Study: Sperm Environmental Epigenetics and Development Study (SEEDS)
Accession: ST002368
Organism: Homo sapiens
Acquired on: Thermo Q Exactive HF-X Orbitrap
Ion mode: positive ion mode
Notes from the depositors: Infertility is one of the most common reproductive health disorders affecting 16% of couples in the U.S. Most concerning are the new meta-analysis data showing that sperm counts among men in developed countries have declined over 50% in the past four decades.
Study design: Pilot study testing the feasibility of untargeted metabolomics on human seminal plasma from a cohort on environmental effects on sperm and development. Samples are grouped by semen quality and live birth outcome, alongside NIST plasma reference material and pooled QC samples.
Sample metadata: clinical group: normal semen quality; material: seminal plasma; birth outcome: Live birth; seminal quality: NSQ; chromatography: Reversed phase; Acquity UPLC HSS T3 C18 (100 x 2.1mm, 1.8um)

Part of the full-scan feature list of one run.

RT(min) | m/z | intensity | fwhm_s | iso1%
8.63 | 700.380 | 1.2e6 | 6 | -
8.66 | 140.068 | 2.9e6 | 25 | -
8.66 | 333.206 | 2.6e6 | 10 | -
8.66 | 700.631 | 1.3e6 | 6 | -
8.66 | 481.291 | 1.2e6 | 13 | -
8.68 | 289.183 | 1.0e7 | 5 | -
8.68 | 134.996 | 8.3e6 | 27 | -
8.68 | 849.188 | 2.6e6 | 5 | -
8.68 | 365.193 | 1.0e6 | 8 | -
8.71 | 229.141 | 2.4e6 | 21 | -
8.71 | 482.275 | 2.2e6 | 6 | -
8.74 | 532.291 | 6.0e6 | 11 | 31
8.74 | 514.280 | 4.5e6 | 8 | 33
8.74 | 516.296 | 2.4e6 | 11 | -
8.76 | 185.115 | 2.5e7 | 6 | -
8.76 | 730.361 | 1.2e7 | 6 | -
8.76 | 730.612 | 9.9e6 | 5 | -
8.76 | 584.490 | 9.4e6 | 5 | -
8.76 | 352.248 | 9.2e6 | 5 | -
8.76 | 584.691 | 8.4e6 | 5 | -
8.76 | 730.111 | 6.5e6 | 5 | -
8.76 | 584.290 | 6.2e6 | 5 | -
8.76 | 502.266 | 5.9e6 | 6 | -
8.76 | 730.863 | 5.1e6 | 5 | -
8.76 | 163.133 | 2.3e6 | 5 | -
8.76 | 487.255 | 2.1e6 | 5 | -
8.76 | 406.259 | 1.5e6 | 11 | -
8.79 | 310.201 | 5.2e6 | 5 | -
8.79 | 450.285 | 4.1e6 | 6 | -
8.79 | 410.217 | 3.1e6 | 11 | -
8.79 | 468.296 | 3.1e6 | 8 | -
8.79 | 422.290 | 2.1e6 | 5 | -
8.79 | 488.275 | 1.5e6 | 39 | -
8.82 | 675.086 | 2.3e7 | 5 | 112
8.84 | 163.977 | 2.2e7 | 30 | -
8.84 | 173.029 | 2.1e7 | 6 | -
8.84 | 196.003 | 1.9e7 | 6 | -
8.84 | 330.227 | 5.3e6 | 6 | -
8.84 | 127.035 | 5.3e6 | 64 | -
8.84 | 461.301 | 1.3e6 | 8 | -
